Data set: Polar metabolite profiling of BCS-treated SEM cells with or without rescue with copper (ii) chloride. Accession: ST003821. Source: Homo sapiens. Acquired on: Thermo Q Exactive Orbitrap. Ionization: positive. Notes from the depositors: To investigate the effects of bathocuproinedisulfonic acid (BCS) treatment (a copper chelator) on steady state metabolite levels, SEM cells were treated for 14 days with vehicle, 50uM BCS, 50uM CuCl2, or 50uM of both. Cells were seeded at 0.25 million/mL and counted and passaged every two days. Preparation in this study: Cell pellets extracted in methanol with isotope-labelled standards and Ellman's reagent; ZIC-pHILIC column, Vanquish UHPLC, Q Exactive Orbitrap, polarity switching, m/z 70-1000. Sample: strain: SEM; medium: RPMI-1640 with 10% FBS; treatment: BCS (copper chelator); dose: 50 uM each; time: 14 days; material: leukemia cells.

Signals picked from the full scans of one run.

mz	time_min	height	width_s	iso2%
103.039	8.27	1.7e5	16	-
259.092	8.27	1.6e5	25	-
254.085	8.27	1.5e5	13	-
229.957	8.27	1.5e5	6	-
175.071	8.27	1.4e5	30	-
169.086	8.27	1.4e5	86	-
607.059	8.27	1.3e5	7	-
313.053	8.27	1.3e5	9	-
227.055	8.30	8.6e5	9	-
190.071	8.30	8.5e5	18	-
342.043	8.30	8.0e5	12	-
179.040	8.30	7.3e5	12	-
278.086	8.30	7.2e5	9	-
305.001	8.30	7.2e5	10	-
155.034	8.30	7.0e5	9	-
245.065	8.30	7.0e5	9	-
146.045	8.30	6.9e5	7	-
285.046	8.30	6.9e5	10	-
168.011	8.30	6.8e5	12	-
340.986	8.30	6.8e5	9	-
177.043	8.30	6.7e5	12	-
129.055	8.30	6.6e5	7	-
359.012	8.30	6.4e5	7	-
208.081	8.30	6.2e5	15	-
199.071	8.30	6.1e5	12	-
360.967	8.30	5.8e5	7	-
245.077	8.30	5.8e5	10	-
173.044	8.30	5.6e5	9	-
156.029	8.30	5.4e5	9	-
233.066	8.30	5.0e5	10	-
209.044	8.30	5.0e5	7	-
257.048	8.30	5.0e5	7	-
197.045	8.30	4.7e5	10	-
140.034	8.30	4.6e5	9	-
248.076	8.30	4.5e5	10	-
287.043	8.30	4.4e5	10	-
263.000	8.30	4.4e5	9	-
185.044	8.30	4.3e5	12	-
283.050	8.30	4.2e5	12	-
312.092	8.30	4.1e5	7	-
293.039	8.30	4.1e5	10	-
450.046	8.30	4.1e5	10	-
288.055	8.30	4.0e5	7	-
192.065	8.30	4.0e5	6	-
275.076	8.30	3.9e5	10	-
142.050	8.30	3.9e5	21	-
263.076	8.30	3.8e5	9	-
125.035	8.30	3.8e5	9	-
259.043	8.30	3.8e5	10	-
395.045	8.30	3.6e5	12	-
294.082	8.30	3.6e5	18	-
353.098	8.30	3.5e5	7	-
167.034	8.30	3.4e5	13	-
308.097	8.30	3.4e5	9	-
721.050	8.30	3.4e5	15	-
157.050	8.30	3.3e5	9	-
283.078	8.30	3.2e5	10	-
191.066	8.30	3.2e5	16	-
221.065	8.30	3.2e5	12	-
260.076	8.30	3.1e5	19	-
384.148	8.30	2.8e5	10	-
231.049	8.30	2.8e5	10	-
293.010	8.30	2.6e5	10	-
418.960	8.30	2.6e5	10	-
111.044	8.30	2.6e5	6	-
375.089	8.30	2.5e5	10	-
264.071	8.30	2.5e5	22	-
322.076	8.30	2.5e5	13	-
680.473	8.30	2.5e5	76	-
179.034	8.30	2.5e5	7	-
287.075	8.30	2.5e5	6	-
138.055	8.30	2.4e5	13	-
181.037	8.30	2.3e5	12	-
261.071	8.30	2.3e5	10	-
272.075	8.30	2.3e5	7	-
344.040	8.30	2.2e5	9	-
268.103	8.30	2.2e5	12	-
336.072	8.30	2.2e5	13	-
147.076	8.30	2.2e5	24	-
413.125	8.30	2.2e5	6	-
176.055	8.30	2.2e5	10	-
144.066	8.30	2.2e5	21	-
342.102	8.30	2.2e5	7	-
266.087	8.30	1.9e5	22	-
331.064	8.30	1.8e5	7	-
291.118	8.30	1.8e5	22	-
184.006	8.30	1.8e5	9	-
305.058	8.30	1.8e5	21	-
154.050	8.30	1.8e5	21	-
289.031	8.30	1.8e5	10	-
79.450	8.30	1.8e5	10	-
251.988	8.30	1.7e5	19	-
85.028	8.30	1.6e5	7	-
147.080	8.30	1.6e5	34	-
297.058	8.30	1.5e5	9	-
350.107	8.30	1.5e5	18	-
219.057	8.30	1.5e5	25	-
316.176	8.30	1.4e5	12	-
276.195	8.30	1.4e5	13	-
250.988	8.30	1.4e5	32	-
193.133	8.30	1.4e5	18	-
139.075	8.30	1.2e5	95	-
255.047	8.30	1.2e5	13	-
294.116	8.30	1.2e5	111	-
317.085	8.30	1.1e5	15	-
168.077	8.32	8.5e5	15	-
90.055	8.32	8.1e5	12	-
166.071	8.32	7.5e5	24	-
212.056	8.32	7.2e5	10	-
236.014	8.32	6.5e5	18	-
263.087	8.32	6.4e5	16	-
262.092	8.32	5.4e5	12	-
189.087	8.32	5.2e5	16	-
319.041	8.32	5.0e5	10	-
143.034	8.32	4.8e5	9	-
181.061	8.32	4.0e5	10	-
118.050	8.32	3.9e5	12	-
180.087	8.32	3.8e5	16	-
246.061	8.32	3.1e5	9	-
161.056	8.32	3.0e5	10	-
430.090	8.32	2.8e5	12	-
434.934	8.32	2.8e5	10	-
400.079	8.32	2.5e5	10	-
257.066	8.32	2.4e5	7	-
216.086	8.32	2.3e5	16	-
100.039	8.32	2.2e5	10	-
406.130	8.32	2.1e5	15	-
146.165	8.32	2.1e5	22	-
321.092	8.32	2.1e5	27	-
150.076	8.32	1.9e5	25	-
112.039	8.32	1.8e5	24	-
221.113	8.32	1.7e5	24	-
95.060	8.32	1.4e5	34	-
172.097	8.32	1.4e5	40	-
177.088	8.32	1.2e5	7	-
117.113	8.35	4.2e5	15	-
153.090	8.35	3.1e5	15	-
168.069	8.35	1.7e5	27	-
192.086	8.37	3.6e5	31	-
810.128	8.37	2.8e5	12	-
231.145	8.37	2.1e5	13	-
304.247	8.37	1.7e5	74	-
236.113	8.37	1.5e5	10	-
361.207	8.37	1.1e5	6	-
162.076	8.42	6.6e5	21	-
106.086	8.42	3.7e5	38	-
395.994	8.42	8.0e4	15	-
212.164	8.42	6.9e4	12	-
341.058	8.42	6.8e4	6	-
322.105	8.45	3.5e5	10	-
238.092	8.45	3.0e5	31	-
332.075	8.45	1.4e5	12	-
112.076	8.45	9.5e4	31	-
177.055	8.45	7.2e4	18	-
127.075	8.45	6.9e4	9	-
277.102	8.47	8.1e5	18	-
123.989	8.47	3.7e5	15	-
213.087	8.47	2.4e5	13	-
134.045	8.47	2.3e5	22	-
185.963	8.47	2.2e5	12	-
552.038	8.47	1.8e5	18	-
236.150	8.47	1.5e5	13	-
143.995	8.47	1.3e5	12	-
115.075	8.47	7.9e4	12	-
230.113	8.47	7.3e4	12	-
109.101	8.47	6.5e4	9	-
314.084	8.50	6.2e5	12	-
666.129	8.50	3.4e5	12	-
302.097	8.50	2.9e5	18	-
301.031	8.50	1.5e5	11	-
330.058	8.50	1.2e5	6	-
281.106	8.50	1.1e5	8	-
128.107	8.50	7.5e4	11	-
247.140	8.52	6.8e5	13	-
261.058	8.52	5.0e5	18	-
183.076	8.52	2.3e5	16	-
307.026	8.52	1.3e5	8	-
275.124	8.52	1.2e5	10	-
291.069	8.52	1.2e5	11	-
398.063	8.52	9.1e4	9	-
362.065	8.52	7.9e4	9	-
347.057	8.55	1.6e5	25	-
220.095	8.55	6.9e4	9	-
231.047	8.57	3.9e5	10	-
205.118	8.57	1.7e5	15	-
261.072	8.57	1.7e5	15	-
187.108	8.57	1.5e5	13	-
348.068	8.60	7.9e5	10	-
563.108	8.60	6.8e5	13	-
211.019	8.60	5.1e5	21	-
370.986	8.60	2.0e5	22	-
302.086	8.60	1.7e5	12	-
354.076	8.60	1.6e5	7	-
346.123	8.60	1.3e5	10	-
181.122	8.60	7.1e4	16	-
194.066	8.60	7.0e4	13	-
193.159	8.60	6.6e4	15	-
293.010	8.62	7.9e5	21	-
288.055	8.62	5.3e5	16	-
641.198	8.62	2.7e5	7	-
467.043	8.62	2.6e5	15	-
191.103	8.62	2.1e5	12	-
121.028	8.62	1.8e5	15	-
466.046	8.62	1.5e5	13	-
308.984	8.62	1.4e5	16	-
415.083	8.62	1.2e5	10	-
429.169	8.64	5.1e5	9	-
513.125	8.64	3.3e5	9	-
255.059	8.64	2.9e5	15	-
506.128	8.64	2.5e5	7	-
256.081	8.64	1.8e5	10	-
287.058	8.64	1.4e5	16	-
366.031	8.64	1.1e5	6	-
377.052	8.64	9.0e4	13	-
151.039	8.64	8.5e4	9	-
357.092	8.64	8.3e4	6	-
308.069	8.64	7.7e4	10	-
73.065	8.64	7.6e4	18	-
197.056	8.67	6.3e5	10	-
185.056	8.67	4.9e5	9	-
167.045	8.67	3.8e5	10	-
393.101	8.67	2.3e5	10	-
434.180	8.67	2.3e5	7	-
121.063	8.67	1.4e5	10	-
368.164	8.67	1.3e5	7	-
254.108	8.67	1.2e5	56	-
131.118	8.67	1.1e5	10	-
377.165	8.67	1.0e5	71	-
506.256	8.67	9.9e4	67	-
293.195	8.67	9.3e4	15	-
158.117	8.67	8.7e4	24	-
91.054	8.67	7.8e4	28	-
465.155	8.69	7.9e5	9	-
357.118	8.69	5.7e5	9	-
124.073	8.69	5.5e5	10	-
379.043	8.69	5.3e5	12	-
362.073	8.69	5.3e5	10	-
379.029	8.69	5.2e5	10	-
149.044	8.69	4.9e5	9	-
459.149	8.69	4.7e5	9	-
355.070	8.69	3.9e5	16	-
537.101	8.69	3.7e5	10	-
475.017	8.69	2.8e5	9	-
374.073	8.69	2.8e5	7	-
305.067	8.69	2.5e5	7	-
407.108	8.69	2.2e5	7	-
371.048	8.69	2.1e5	10	-
149.034	8.69	1.9e5	9	-
328.112	8.69	1.7e5	10	-
179.037	8.69	1.7e5	7	-
378.047	8.69	1.4e5	9	-
401.213	8.69	1.4e5	19	-
521.120	8.69	1.4e5	12	-
414.123	8.69	1.4e5	10	-
124.079	8.69	1.3e5	6	-
323.077	8.69	1.3e5	6	-
612.976	8.69	1.2e5	12	-
87.104	8.69	1.1e5	22	-
146.118	8.69	1.0e5	21	-
204.044	8.69	9.6e4	36	-
167.081	8.69	9.4e4	16	-
137.096	8.69	8.6e4	19	-
196.064	8.72	4.1e5	9	-
290.134	8.72	3.7e5	9	-
366.131	8.72	3.6e5	10	-
306.098	8.72	3.1e5	9	-
397.039	8.72	2.9e5	10	-
184.081	8.72	2.7e5	10	-
332.146	8.72	2.7e5	9	-
471.149	8.72	2.2e5	12	-
392.084	8.72	2.2e5	6	-
131.331	8.72	1.9e5	9	-
132.806	8.72	1.7e5	10	-
536.108	8.72	1.6e5	10	-
294.099	8.72	1.6e5	7	-
317.181	8.72	1.5e5	10	-
461.206	8.72	1.2e5	13	-
426.123	8.72	9.4e4	9	-
413.021	8.72	7.9e4	18	-
124.999	8.74	7.0e5	6	-
133.063	8.74	7.0e5	9	-
385.051	8.74	6.7e5	13	-
430.134	8.74	3.5e5	7	-
156.077	8.74	3.2e5	10	-
343.152	8.74	3.0e5	13	-
390.059	8.74	2.6e5	13	-
137.071	8.74	2.0e5	34	-
384.055	8.74	1.9e5	10	-
89.060	8.74	1.7e5	628	-
226.071	8.74	1.5e5	27	-
71.072	8.74	1.5e5	15	-
314.146	8.74	9.8e4	34	-
153.127	8.74	9.5e4	13	-
304.113	8.74	8.6e4	7	-
173.092	8.74	8.5e4	13	-
116.143	8.74	7.2e4	12	-
565.996	8.77	2.9e5	10	-
132.086	8.77	2.6e5	9	-
375.197	8.77	2.6e5	12	-
132.081	8.77	2.3e5	10	-
401.024	8.77	1.4e5	12	-
357.059	8.77	9.1e4	9	-
133.074	8.79	4.9e5	12	-
432.142	8.79	4.6e5	12	-
226.993	8.79	1.5e5	18	-
358.367	8.79	1.4e5	82	-
794.505	8.79	1.3e5	7	-
610.178	8.79	1.1e5	40	-
123.092	8.79	1.1e5	37	-
293.174	8.79	1.0e5	9	-
421.321	8.79	1.0e5	55	-
162.112	8.79	7.2e4	13	-
98.984	8.82	3.3e5	10	-
256.109	8.82	2.9e5	15	-
135.095	8.82	2.9e5	10	-
260.135	8.82	2.9e5	6	-
164.092	8.82	2.6e5	13	-
163.133	8.82	2.3e5	847	-
399.248	8.82	1.6e5	24	-
185.117	8.82	1.2e5	35	-
293.195	8.82	1.2e5	18	-
240.099	8.82	8.9e4	7	-
212.164	8.82	8.2e4	18	-
94.065	8.82	7.4e4	12	-
175.123	8.82	7.1e4	27	-
296.065	8.84	6.2e5	9	-
515.212	8.84	4.7e5	7	-
86.096	8.84	3.0e5	13	-
676.056	8.84	2.5e5	9	-
469.196	8.84	1.7e5	6	-
166.062	8.84	1.5e5	9	-
309.129	8.84	1.4e5	9	-
114.066	8.84	1.4e5	10	-
309.226	8.84	1.2e5	76	-
360.075	8.84	1.1e5	7	-
316.176	8.84	1.1e5	39	-
141.091	8.84	1.1e5	82	-
328.010	8.84	1.1e5	67	-
115.075	8.84	1.1e5	47	-
400.242	8.84	1.0e5	43	-
152.016	8.84	9.9e4	22	-
109.101	8.84	8.8e4	52	-
279.179	8.84	7.3e4	13	-
258.087	8.86	4.5e5	15	-
258.136	8.86	3.2e5	10	-
454.125	8.86	2.5e5	9	-
155.045	8.86	1.8e5	16	-
221.018	8.86	1.8e5	7	-
115.095	8.86	1.6e5	76	-
316.162	8.86	1.5e5	9	-
151.112	8.86	1.2e5	33	-
287.075	8.86	1.2e5	16	-
283.078	8.86	1.2e5	16	-
192.138	8.86	1.1e5	37	-
522.251	8.86	7.5e4	24	-
235.153	8.86	7.0e4	16	-
258.091	8.89	7.9e5	15	-
284.106	8.89	4.6e5	12	-
175.072	8.89	2.8e5	12	-
83.060	8.89	2.7e5	141	-
256.105	8.89	2.0e5	15	-
283.109	8.89	1.9e5	9	-
117.091	8.89	1.7e5	41	-
414.063	8.89	1.7e5	10	-
233.174	8.89	1.4e5	77	-
438.219	8.89	1.2e5	49	-
120.044	8.89	1.0e5	15	-
477.367	8.89	9.5e4	19	-
137.096	8.89	8.9e4	36	-
213.123	8.89	8.8e4	16	-
87.044	8.89	7.8e4	9	-
118.123	8.89	7.5e4	33	-
213.094	8.89	7.1e4	16	-
166.050	8.89	6.9e4	18	-
396.197	8.89	6.8e4	18	-
294.108	8.91	2.9e5	10	-
361.086	8.91	2.0e5	9	-
688.107	8.91	1.9e5	12	-
499.215	8.91	1.4e5	9	-
214.180	8.91	1.2e5	79	-
234.149	8.91	1.0e5	13	-
543.976	8.91	8.8e4	10	-
198.185	8.91	8.7e4	13	-
147.076	8.94	6.0e5	4	-
345.055	8.94	3.1e5	10	-
449.336	8.94	1.5e5	76	-
186.087	8.94	1.4e5	24	-
428.020	8.94	1.3e5	6	-
174.112	8.94	1.0e5	65	-
131.118	8.94	8.7e4	7	-
156.102	8.94	8.3e4	16	-
177.160	8.96	3.9e5	56	-
72.081	8.96	2.0e5	6	-
192.087	8.96	2.0e5	13	-
243.097	8.96	1.3e5	19	-
420.013	8.96	1.2e5	13	-
74.014	8.96	1.1e5	7	-
176.092	8.96	9.2e4	6	-
193.154	8.96	8.8e4	12	-
164.055	8.96	8.6e4	9	-
